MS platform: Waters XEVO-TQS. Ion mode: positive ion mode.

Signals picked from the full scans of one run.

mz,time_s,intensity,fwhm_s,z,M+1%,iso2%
269.202,275,1.3e8,19,-,-,-
515.594,275,1.3e8,16,-,-,-
269.522,275,1.3e8,13,-,-,-
760.171,275,1.3e8,13,-,-,-
515.786,275,1.3e8,13,-,-,-
515.658,275,1.3e8,13,-,-,-
515.850,275,1.3e8,13,-,-,-
515.722,275,1.3e8,16,-,-,-
515.914,275,1.3e8,13,-,-,-
761.387,275,1.3e8,16,-,-,-
269.906,275,1.3e8,13,-,-,-
269.970,275,1.3e8,13,-,-,-
269.842,275,1.2e8,13,-,-,-
269.778,275,1.2e8,13,-,-,-
515.978,275,1.2e8,13,-,-,-
270.098,275,1.2e8,13,-,-,-
516.042,275,1.2e8,13,-,-,-
270.034,275,1.2e8,13,-,-,-
269.586,275,1.1e8,13,-,-,-
269.714,275,1.1e8,13,-,-,-
270.162,275,1.1e8,13,-,-,-
516.106,275,1.1e8,13,-,-,-
268.370,275,1.1e8,13,-,-,-
269.650,275,1.0e8,13,-,-,-
516.170,275,1.0e8,13,-,-,-
270.226,275,9.7e7,13,-,-,-
760.107,275,9.6e7,13,-,-,-
516.234,275,7.6e7,13,-,-,-
270.290,275,7.4e7,16,-,-,-
516.298,275,6.8e7,13,-,-,-
516.362,275,5.5e7,19,-,-,-
760.043,275,4.5e7,22,-,-,-
516.426,275,3.8e7,19,-,-,-
516.554,275,3.7e7,16,-,-,-
516.490,275,3.7e7,22,-,-,-
516.618,275,3.4e7,19,-,-,-
516.746,275,3.3e7,22,-,-,-
516.682,275,3.3e7,28,-,-,-
538.958,278,7.8e7,13,-,-,-
620.698,278,7.6e7,13,-,-,-
538.894,278,7.1e7,13,-,-,-
538.638,278,7.1e7,13,-,-,-
620.826,278,7.1e7,13,-,-,-
538.766,278,7.1e7,13,-,-,-
620.890,278,6.9e7,13,-,-,-
538.830,278,6.9e7,13,-,-,-
292.761,278,6.8e7,16,-,-,-
539.022,278,6.7e7,13,-,-,-
620.634,278,6.7e7,13,-,-,-
293.017,278,6.6e7,13,-,-,-
292.953,278,6.6e7,16,-,-,-
538.702,278,6.6e7,13,-,-,-
538.446,278,6.5e7,13,-,-,-
620.570,278,6.4e7,13,-,-,-
538.574,278,6.4e7,13,-,-,-
620.762,278,6.3e7,13,-,-,-
292.633,278,6.2e7,16,-,-,-
539.086,278,6.2e7,13,-,-,-
292.889,278,6.1e7,13,-,-,-
293.081,278,6.0e7,13,-,-,-
620.954,278,6.0e7,13,-,-,-
620.442,278,5.9e7,13,-,-,-
292.697,278,5.8e7,13,-,-,-
539.150,278,5.7e7,13,-,-,-
293.145,278,5.5e7,13,-,-,-
620.378,278,5.4e7,13,-,-,-
292.569,278,5.3e7,13,-,-,-
538.382,278,5.1e7,13,-,-,-
292.505,278,5.0e7,13,-,-,-
128.997,282,8.4e7,19,-,-,-
128.933,282,8.2e7,19,-,-,-
129.125,282,7.9e7,19,-,-,-
129.061,282,7.9e7,22,-,-,-
128.805,282,7.7e7,19,-,-,-
128.869,282,7.6e7,19,-,-,-
129.189,282,7.0e7,19,-,-,-
128.741,282,7.0e7,22,-,-,-
128.677,282,6.6e7,19,-,-,-
292.825,282,6.2e7,16,-,-,-
128.613,282,5.5e7,25,-,-,-
129.253,282,5.2e7,25,-,-,-
128.549,282,4.5e7,25,-,-,-
128.485,282,3.2e7,16,-,-,-
486.853,285,3.2e7,174,-,-,-
487.301,285,3.1e7,174,-,-,-
513.801,294,3.4e7,168,-,-,-
140.009,297,3.0e7,149,-,-,-
140.137,310,3.4e7,117,-,-,-
487.237,310,3.0e7,171,-,-,-
487.365,310,2.9e7,180,-,-,-
139.881,313,3.2e7,123,-,-,-
139.945,313,3.2e7,142,-,-,-
139.753,313,3.1e7,111,-,-,-
140.073,313,3.0e7,146,-,-,-
267.922,329,2.9e7,194,-,-,-
139.817,339,3.2e7,117,-,-,-
194.107,358,5.7e7,13,-,-,-
194.043,358,5.3e7,13,-,-,-
194.171,358,5.0e7,13,-,-,-
193.979,358,4.8e7,13,-,-,-
193.915,358,4.6e7,13,-,-,-
194.235,358,4.3e7,13,-,-,-
193.851,358,4.3e7,13,-,-,-
267.986,367,3.3e7,191,-,-,-
757.867,370,3.4e7,197,-,-,-
758.123,370,3.4e7,188,-,-,-
758.891,370,3.2e7,191,-,-,-
757.547,373,3.1e7,188,-,-,-
758.059,376,3.5e7,188,-,-,-
757.995,376,3.4e7,191,-,-,-
758.699,376,2.9e7,194,-,-,-
757.675,380,3.4e7,194,-,-,-
758.379,383,3.2e7,178,-,-,-
758.187,383,3.1e7,188,-,-,-
758.251,383,3.0e7,191,-,-,-
757.739,386,3.4e7,188,-,-,-
757.803,395,3.6e7,191,-,-,-
757.931,395,3.4e7,191,-,-,-
757.611,395,3.0e7,185,-,-,-
216.066,399,5.9e7,13,-,-,-
215.938,399,5.7e7,13,-,-,-
216.194,399,5.7e7,13,-,-,-
216.002,399,5.7e7,13,-,-,-
216.130,399,5.6e7,13,-,-,-
215.810,399,5.1e7,13,-,-,-
215.874,399,5.0e7,13,-,-,-
237.961,399,4.9e7,13,-,-,-
238.025,399,4.7e7,13,-,-,-
237.897,399,4.5e7,13,-,-,-
215.746,399,4.4e7,13,-,-,-
238.089,399,4.2e7,13,-,-,-
215.682,399,4.2e7,13,-,-,-
237.833,399,4.2e7,13,-,-,-
238.153,399,4.1e7,13,-,-,-
238.217,399,4.0e7,13,-,-,-
237.705,399,3.9e7,13,-,-,-
237.769,399,3.8e7,13,-,-,-
237.641,399,3.6e7,9,-,-,-
238.281,399,3.2e7,13,-,-,-
758.315,405,3.1e7,197,-,-,-
268.050,411,3.1e7,191,-,-,-
268.114,427,2.9e7,197,-,-,-
687.267,555,3.2e7,22,-,-,-
683.874,558,1.3e8,161,-,-,-
683.938,558,1.3e8,158,-,-,-
684.066,558,1.3e8,152,-,-,-
683.746,558,1.3e8,25,-,-,-
683.810,558,1.3e8,155,-,-,-
684.130,558,1.3e8,152,-,-,-
683.682,558,1.3e8,25,-,-,-
683.618,558,1.3e8,25,-,-,-
684.195,558,1.3e8,155,-,-,-
684.322,558,1.3e8,22,-,-,-
684.387,558,1.2e8,25,-,-,-
684.258,558,1.2e8,149,-,-,-
683.554,558,1.2e8,25,-,-,-
684.514,558,1.1e8,25,-,-,-
684.835,558,1.1e8,25,-,-,-
684.771,558,1.0e8,25,-,-,-
685.027,558,1.0e8,25,-,-,-
684.579,558,1.0e8,32,-,-,-
684.963,558,1.0e8,28,-,-,-
684.643,558,1.0e8,25,-,-,-
684.450,558,1.0e8,158,-,-,-
684.706,558,1.0e8,25,-,-,-
684.899,558,1.0e8,25,-,-,-
683.490,558,9.7e7,28,-,-,-
685.091,558,9.7e7,25,-,-,-
685.155,558,9.6e7,22,-,-,-
685.219,558,8.9e7,25,-,-,-
685.347,558,8.8e7,22,-,-,-
685.859,558,8.4e7,25,-,-,-
685.987,558,8.4e7,25,-,-,-
685.283,558,8.4e7,25,-,-,-
685.667,558,8.3e7,22,-,-,-
685.475,558,8.2e7,28,-,-,-
685.923,558,8.2e7,145,-,-,-
685.411,558,8.2e7,25,-,-,-
686.051,558,7.9e7,28,-,-,-
685.539,558,7.9e7,32,-,-,-
685.603,558,7.9e7,25,-,-,-
686.115,558,7.8e7,22,-,-,-
685.731,558,7.6e7,149,-,-,-
685.795,558,7.5e7,155,-,-,-
683.426,558,7.4e7,25,-,-,-
686.179,558,7.1e7,25,-,-,-
686.243,558,6.6e7,32,-,-,-
686.307,558,6.1e7,155,-,-,-
686.371,558,5.9e7,25,-,-,-
686.435,558,5.0e7,152,-,-,-
683.362,558,4.9e7,28,-,-,-
686.499,558,4.5e7,25,-,-,-
686.691,558,4.1e7,25,-,-,-
686.819,558,4.0e7,28,-,-,-
686.627,558,4.0e7,25,-,-,-
686.883,558,3.9e7,28,-,-,-
686.947,558,3.8e7,25,-,-,-
687.075,558,3.5e7,25,-,-,-
687.139,558,3.4e7,41,-,-,-
687.203,558,3.3e7,152,-,-,-
